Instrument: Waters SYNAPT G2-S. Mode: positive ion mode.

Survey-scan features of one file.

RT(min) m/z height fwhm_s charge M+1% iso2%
6.52 805.5528 1.5e3 35 - - -
6.52 793.4012 1.3e3 37 - - -
6.58 208.0635 2.4e3 25 - - -
6.58 233.0782 2.1e3 42 - - -
6.58 161.1323 2.1e3 21 - - -
6.58 361.1989 1.4e3 51 - - -
6.58 788.5174 1.3e3 38 - - -
6.67 223.1477 2.2e3 16 - - -
6.67 813.8795 2.1e3 30 - - -
6.67 687.3294 1.5e3 30 - - -
6.67 179.9409 1.2e3 16 - - -
6.87 505.3115 1.9e3 26 - - -
6.87 527.2937 1.5e3 30 - - -
6.93 478.3264 2.1e3 59 - - -
6.93 786.5027 1.3e3 38 - - -
7.02 102.9544 8.3e2 17 - - -
7.08 484.2759 2.0e3 63 - - -
7.08 716.5168 1.4e3 47 - - -
7.16 576.2079 2.1e3 30 - - -
7.16 613.2427 1.7e3 38 - - -
7.16 191.1428 1.5e3 33 - - -
7.16 271.2051 1.4e3 63 - - -
7.16 283.1720 1.2e3 21 - - -
7.22 483.2962 2.4e3 30 - - -
7.22 277.5973 2.3e3 30 - - -
7.22 818.9036 1.8e3 21 - - -
7.22 285.1083 1.7e3 21 - - -
7.22 395.2385 1.6e3 25 - - -
7.22 303.1555 1.5e3 25 - - -
7.22 379.2442 1.3e3 51 - - -
7.28 118.0654 2.3e3 47 - - -
7.28 295.2415 2.1e3 21 - - -
7.28 518.1865 2.1e3 25 - - -
7.28 109.1014 1.9e3 56 - - -
7.28 393.2228 1.8e3 51 - - -
7.28 177.1273 1.7e3 72 - - -
7.28 477.2787 1.7e3 38 - - -
7.28 417.2228 1.6e3 42 - - -
7.28 121.1014 1.5e3 141 - - -
7.28 343.1894 1.4e3 101 - - -
7.28 255.1739 1.4e3 30 - - -
7.28 189.1272 1.3e3 30 - - -
7.28 235.1480 1.3e3 21 - - -
7.28 207.1164 1.2e3 21 - - -
7.37 241.1583 2.4e3 30 - - -
7.37 181.1010 2.3e3 30 - - -
7.37 168.0815 2.2e3 33 - - -
7.37 195.1164 2.2e3 35 - - -
7.37 249.1472 2.1e3 47 - - -
7.37 193.1006 2.0e3 25 - - -
7.37 821.8706 1.9e3 21 - - -
7.37 381.2599 1.8e3 33 - - -
7.37 431.2970 1.7e3 51 - - -
7.37 243.1741 1.6e3 30 - - -
7.37 408.2184 1.5e3 21 - - -
7.37 829.8596 1.5e3 21 - - -
7.37 819.3742 1.4e3 25 - - -
7.37 263.1790 1.4e3 25 - - -
7.37 281.1892 1.3e3 21 - - -
7.37 436.1446 1.3e3 26 - - -
7.37 349.1987 1.3e3 56 - - -
7.37 382.2036 1.2e3 21 - - -
7.37 331.1885 1.2e3 68 - - -
7.37 175.1116 1.2e3 68 - - -
7.37 265.1940 1.0e3 38 - - -
7.37 269.1897 9.1e2 43 - - -
7.43 259.6156 2.4e3 25 - - -
7.43 251.1794 2.4e3 33 - - -
7.43 268.6017 2.4e3 25 - - -
7.43 368.1877 2.3e3 25 - - -
7.43 229.1584 2.3e3 38 - - -
7.43 544.1805 2.3e3 30 - - -
7.43 800.3963 2.3e3 21 2 114 -
7.43 156.0927 2.2e3 30 - - -
7.43 825.8886 2.0e3 21 - - -
7.43 820.8787 2.0e3 26 - - -
7.43 154.0772 1.7e3 25 - - -
7.43 277.1942 1.6e3 25 - - -
7.43 333.2042 1.5e3 84 - - -
7.43 170.1076 1.5e3 25 - - -
7.43 168.0927 1.3e3 21 - - -
7.43 192.0807 1.1e3 21 - - -
7.51 562.1887 1.6e3 25 - - -
7.51 309.2033 1.6e3 42 - - -
7.51 215.1431 1.5e3 64 - - -
7.57 201.1637 1.9e3 54 - - -
7.57 149.1327 1.4e3 76 - - -
7.57 407.2916 1.3e3 24 - - -
7.57 388.2500 1.0e3 30 - - -
7.66 271.1879 2.3e3 16 - - -
7.66 291.1566 2.2e3 72 - - -
7.66 443.3137 2.0e3 42 - - -
7.66 355.1871 2.0e3 37 - - -
7.66 542.2511 1.9e3 54 - - -
7.66 503.3321 1.7e3 29 - - -
7.66 759.5698 1.4e3 80 - - -
7.72 189.1640 1.9e3 59 - - -
7.72 399.3241 1.9e3 21 - - -
7.72 215.8894 1.9e3 54 - - -
7.72 671.3412 1.6e3 16 - - -
7.72 235.1686 1.5e3 50 - - -
7.72 427.2828 1.5e3 21 - - -
7.72 466.2928 1.1e3 37 - - -
7.72 213.8900 6.2e2 29 - - -
7.78 319.1891 2.3e3 29 - - -
7.78 395.2939 2.1e3 76 - - -
7.78 579.2676 2.1e3 77 - - -
7.78 277.1772 1.5e3 26 - - -
7.78 102.9545 1.3e3 81 - - -
7.78 441.2983 1.2e3 29 - - -
7.78 140.9930 1.1e3 72 - - -
7.78 112.9671 9.7e2 59 - - -
7.86 315.1937 2.3e3 71 - - -
7.86 595.2839 2.1e3 37 1 47 -
7.86 387.2876 1.3e3 33 - - -
7.86 243.8842 1.3e3 42 - - -
7.86 743.5385 7.6e2 33 - - -
7.86 194.1164 7.0e2 29 - - -
7.92 319.2256 2.3e3 17 - - -
7.92 345.2043 1.3e3 42 - - -
7.92 217.8857 9.3e2 34 - - -
7.92 537.2776 8.5e2 29 - - -
7.92 739.5074 8.0e2 26 - - -
7.92 628.5352 7.4e2 38 - - -
7.92 191.1432 5.9e2 21 - - -
8.00 665.2632 2.3e3 77 - - -
8.00 126.9600 1.9e3 111 - - -
8.00 659.2491 1.6e3 38 - - -
8.00 478.2977 1.5e3 26 - - -
8.00 143.9813 9.0e2 42 - - -
8.00 338.2750 8.4e2 26 - - -
8.00 133.9749 7.7e2 42 - - -
8.00 481.2946 7.0e2 22 - - -
8.00 231.1382 6.0e2 33 - - -
8.06 257.1898 1.8e3 26 - - -
8.06 347.1838 1.4e3 80 - - -
8.06 593.2662 1.1e3 42 - - -
8.06 533.2852 1.0e3 29 - - -
8.06 103.9558 8.3e2 54 - - -
8.06 781.5528 8.2e2 21 - - -
8.06 429.3352 7.9e2 33 - - -
8.06 273.1665 6.8e2 33 - - -
8.06 174.1281 5.6e2 42 - - -
8.15 619.2823 1.8e3 64 - - -
8.15 667.2823 1.8e3 33 - - -
8.15 612.3483 1.5e3 33 - - -
8.15 100.5104 1.3e3 72 - - -
8.15 741.5239 1.1e3 59 - - -
8.15 539.2774 9.3e2 21 - - -
8.21 592.2629 1.4e3 50 - - -
8.21 363.2511 1.1e3 21 - - -
8.21 584.3298 1.0e3 34 - - -
8.21 762.5023 9.6e2 54 - - -
8.21 585.2782 9.5e2 38 - - -
8.27 373.1972 2.0e3 16 - - -
8.27 285.2205 1.9e3 12 - - -
8.27 399.3471 1.2e3 25 - - -
8.27 171.1002 9.9e2 50 - - -
8.27 287.1998 9.3e2 29 - - -
8.27 666.2664 8.1e2 45 - - -
8.27 301.0757 8.0e2 45 - - -
8.27 734.5658 7.4e2 16 - - -
8.27 603.5311 5.8e2 25 - - -
8.35 401.1928 2.4e3 25 - - -
8.35 659.2552 2.3e3 82 - - -
8.35 466.2807 2.1e3 72 - - -
8.35 339.1145 1.9e3 64 - - -
8.35 293.2091 1.7e3 42 - - -
8.35 622.3031 1.6e3 45 - - -
8.35 165.9912 1.5e3 106 - - -
8.35 677.2208 1.2e3 51 - - -
8.35 339.1575 1.2e3 25 - - -
8.35 291.1927 1.1e3 63 - - -
8.35 383.3296 1.0e3 50 - - -
8.35 390.9930 9.4e2 33 - - -
8.35 199.1804 7.1e2 42 - - -
8.41 623.3127 2.4e3 68 - - -
8.41 583.3220 2.0e3 34 - - -
8.41 500.3025 1.7e3 51 - - -
8.41 556.2222 1.6e3 35 - - -
8.41 581.3066 1.5e3 50 - - -
8.41 143.9592 8.3e2 54 - - -
8.50 568.2617 2.4e3 17 - - -
8.50 258.1102 2.1e3 26 - - -
8.64 341.3041 1.3e3 68 - - -
8.77 666.3592 2.3e3 27 - - -
8.77 757.5502 2.2e3 30 - - -
8.77 758.5546 1.7e3 35 - - -
8.85 778.4479 1.6e3 21 - - -
9.00 778.4115 2.3e3 23 - - -
9.00 776.4273 2.0e3 30 - - -
9.00 836.4530 1.9e3 30 - - -
9.15 802.4493 1.7e3 25 - - -
9.21 361.1658 2.1e3 60 - - -
9.27 445.2892 2.4e3 25 - - -
9.27 814.6844 2.2e3 38 - - -
9.36 735.5681 1.9e3 46 - - -
9.36 786.4489 1.7e3 25 - - -
9.36 811.6650 1.7e3 46 - - -
9.42 627.5315 2.4e3 104 - - -
9.42 829.4943 1.3e3 50 - - -
9.50 844.4861 2.4e3 42 - - -
9.50 784.4733 2.1e3 30 - - -
9.50 826.4780 2.1e3 47 - - -
9.50 742.4183 2.0e3 25 - - -
9.50 845.5171 1.9e3 59 - - -
9.50 728.4123 1.7e3 53 - - -
9.57 720.4375 2.1e3 35 - - -
9.71 805.0437 2.1e3 30 1 71 -
9.71 845.4965 1.8e3 26 - - -
9.77 834.5164 2.0e3 24 - - -
9.77 123.0554 1.7e3 29 - - -
9.85 842.5101 1.9e3 47 1 78 -
9.91 735.5444 2.2e3 17 - - -
9.91 701.4535 1.7e3 26 - - -
9.91 261.1098 1.5e3 29 - - -
9.91 282.2212 1.5e3 17 - - -
9.91 520.3539 1.4e3 24 - - -
9.91 714.4646 1.0e3 29 - - -
10.00 760.4424 1.0e3 29 - - -
10.00 773.5159 9.8e2 42 - - -
10.14 796.5784 2.1e3 16 - - -
10.14 762.5715 1.3e3 37 - - -
10.14 758.4770 1.2e3 20 - - -
10.14 762.5918 1.1e3 32 - - -
10.20 788.5226 2.2e3 41 - - -
10.20 789.0394 7.7e2 32 - - -
10.20 752.4753 5.8e2 45 - - -
10.25 728.5148 1.1e3 29 - - -
10.25 794.4878 1.1e3 29 - - -
10.25 826.4987 1.1e3 45 - - -
10.25 759.9586 8.1e2 20 - - -
10.25 759.6803 7.2e2 37 - - -
10.25 840.5480 6.0e2 41 - - -
10.25 802.5524 5.6e2 36 - - -
10.34 838.5057 5.2e2 25 - - -
10.34 177.1133 3.9e2 44 - - -
10.39 844.5080 2.1e3 29 - - -
10.39 791.5490 2.0e3 24 - - -
10.39 770.0551 1.8e3 29 - - -
10.39 811.5262 1.8e3 25 - - -
10.39 813.5090 1.7e3 32 - - -
10.39 792.5565 1.6e3 41 - - -
10.39 784.5072 1.0e3 49 - - -
10.39 769.4578 9.2e2 32 - - -
10.48 750.5508 6.4e2 29 - - -
10.48 815.5417 5.5e2 24 - - -
10.48 152.1180 5.5e2 29 - - -
10.53 810.5263 1.6e3 33 - - -
10.53 702.5290 7.7e2 28 - - -
10.53 139.1228 4.7e2 24 - - -
10.61 813.5374 1.7e3 32 - - -
10.61 199.1805 1.4e3 237 - - -
10.61 809.5841 1.0e3 37 - - -
10.61 737.4661 8.1e2 42 - - -
10.61 756.5244 7.6e2 33 - - -
10.61 840.5778 7.4e2 17 - - -
10.61 497.2745 6.2e2 25 - - -
10.61 261.1317 5.4e2 20 - - -
10.67 774.5243 1.5e3 25 - - -
10.67 834.5270 1.4e3 25 - - -
10.67 257.1354 9.8e2 89 - - -
10.67 812.5539 9.1e2 25 1 77 -
10.67 762.5097 8.2e2 20 - - -
10.67 243.1218 6.7e2 25 - - -
10.67 165.1130 6.1e2 25 - - -
10.67 710.5829 5.6e2 15 - - -
10.67 421.2328 5.2e2 20 - - -
10.67 354.2831 4.7e2 20 - - -
10.67 301.0750 4.3e2 20 - - -
10.73 657.4812 2.2e3 12 - - -
10.73 709.6300 1.4e3 32 - - -
10.73 787.5918 1.1e3 53 - - -
10.73 110.0715 6.8e2 44 - - -
10.73 743.5736 6.6e2 24 - - -
10.73 109.0762 5.1e2 28 - - -
10.73 315.1775 5.1e2 49 - - -
10.73 162.1021 4.9e2 15 - - -
10.73 201.0740 4.3e2 20 - - -
10.81 796.5777 2.2e3 17 1 52 -
10.81 273.0945 1.0e3 130 - - -
10.81 311.2555 7.0e2 24 - - -
10.87 818.5671 2.0e3 32 1 35 -
10.87 174.1279 1.4e3 236 - - -
10.87 796.5900 1.1e3 62 - - -
10.95 821.5499 1.6e3 28 - - -
10.95 844.5465 1.5e3 37 - - -
10.95 786.4909 1.3e3 37 - - -
10.95 794.6002 1.2e3 33 - - -
10.95 816.5819 1.0e3 60 - - -
10.95 722.4702 8.1e2 37 - - -
10.95 842.5230 6.6e2 57 - - -
11.01 687.5636 1.1e3 73 1 60 -
11.09 756.5483 1.5e3 40 - - -
11.09 797.5427 1.4e3 20 - - -
11.09 245.0995 5.9e2 138 - - -
11.15 798.5626 1.6e3 33 - - -
11.15 823.5602 9.6e2 77 - - -
11.21 740.5246 1.7e3 17 - - -
11.21 774.5646 1.3e3 28 - - -
11.29 317.1204 1.5e3 142 - - -
11.29 139.1234 5.2e2 126 - - -
11.34 710.6392 1.2e3 37 - - -
11.34 822.5283 1.1e3 48 - - -
11.34 133.0635 5.6e2 121 - - -
11.42 173.0788 2.1e3 138 - - -
11.42 717.5022 1.3e3 28 - - -
11.42 734.6538 1.1e3 23 - - -
11.42 687.5541 9.2e2 28 - - -
11.42 711.5667 7.6e2 28 1 66 -
11.42 109.0763 7.3e2 121 - - -
11.42 786.5211 5.9e2 36 - - -
11.42 175.1323 4.5e2 85 - - -
11.42 201.0734 4.0e2 28 - - -
11.48 816.4938 1.3e3 48 - - -
11.48 213.1104 9.3e2 142 - - -
11.48 311.2533 6.9e2 23 - - -
11.48 230.1428 6.9e2 110 - - -
11.48 845.5478 6.5e2 81 - - -
11.48 497.2782 6.3e2 36 - - -
11.48 370.3551 5.6e2 25 - - -
11.48 710.5868 5.5e2 80 - - -
11.48 261.1310 5.4e2 36 - - -
11.48 218.1077 4.3e2 80 - - -
11.56 701.5265 2.1e3 28 1 35 -
11.56 125.1075 1.3e3 216 - - -
11.56 812.5273 1.2e3 53 1 58 -
11.56 774.5553 1.1e3 40 - - -
11.56 797.5148 7.3e2 45 - - -
11.56 157.0839 5.9e2 78 - - -
11.56 818.4908 5.5e2 23 - - -
11.56 297.2393 4.4e2 53 - - -
11.56 165.1392 4.4e2 109 - - -
11.62 185.1150 9.9e2 73 - - -
11.62 727.5431 8.9e2 73 - - -
11.62 152.1184 7.6e2 37 - - -
11.62 335.1247 7.4e2 41 - - -
11.62 797.5514 6.5e2 52 - - -
11.62 139.0980 5.7e2 85 - - -
11.62 804.4884 4.2e2 63 - - -
11.62 337.1034 3.9e2 15 - - -
11.62 373.2187 3.1e2 40 - - -
11.68 123.0917 1.5e3 90 - - -
11.68 709.6213 1.2e3 28 1 65 -
11.68 765.5183 5.2e2 81 - - -
11.68 303.1037 4.3e2 33 - - -
11.76 763.5147 1.9e3 16 - - -
11.76 801.5212 1.8e3 36 - - -
11.76 767.4554 7.3e2 23 - - -
11.76 846.5516 6.8e2 28 - - -
11.76 231.1211 4.1e2 56 - - -
11.76 703.5727 3.4e2 52 - - -
11.81 810.5336 5.4e2 101 - - -
11.81 118.0868 4.9e2 53 - - -
11.81 752.5165 4.2e2 45 - - -
11.89 783.5649 1.2e3 23 - - -
11.89 835.5839 6.2e2 61 - - -
11.89 164.1183 5.1e2 121 - - -
11.89 840.5403 5.0e2 60 - - -
11.89 841.5731 4.5e2 68 - - -
11.89 155.1546 4.1e2 33 - - -
11.89 245.1369 3.6e2 40 - - -
11.95 776.5139 1.3e3 60 1 53 -
11.95 820.5442 1.0e3 63 - - -
11.95 775.5673 9.0e2 36 - - -
11.95 789.5198 7.4e2 85 - - -
11.95 773.5474 5.8e2 23 - - -
11.95 745.5359 2.7e2 20 - - -
12.03 794.5661 1.6e3 25 - - -
12.03 520.3531 1.5e3 45 - - -
12.03 822.5687 1.2e3 57 - - -
12.03 708.6344 1.1e3 25 - - -
12.03 818.5916 1.0e3 28 1 69 -
12.03 849.5730 7.1e2 52 - - -
12.03 811.5409 6.9e2 63 - - -
12.03 843.5813 6.9e2 33 - - -
12.03 326.3781 6.9e2 40 - - -
12.03 842.5883 6.7e2 28 - - -
12.03 271.1880 5.4e2 72 - - -
12.03 767.4728 4.8e2 20 - - -
12.03 784.5228 4.5e2 35 - - -
12.03 796.5887 4.4e2 36 - - -
12.03 421.2309 3.8e2 53 - - -
12.03 175.1231 3.4e2 33 - - -
12.09 836.6137 1.6e3 43 1 54 -
12.09 772.5796 1.3e3 65 - - -
12.09 111.0919 1.2e3 184 - - -
12.09 187.1266 7.5e2 100 - - -
12.09 746.5560 5.7e2 41 - - -
12.09 290.0753 5.0e2 32 - - -
12.09 784.4774 4.9e2 40 - - -
12.09 812.5072 4.7e2 65 - - -
12.09 301.1400 4.4e2 45 - - -
12.09 750.4995 4.4e2 28 - - -
12.09 705.5050 4.3e2 25 - - -
12.09 107.0605 4.2e2 40 - - -
12.09 763.4899 3.9e2 36 - - -
12.09 383.3219 3.8e2 40 - - -
12.09 826.5879 3.5e2 20 - - -
12.15 125.0826 2.2e3 137 - - -
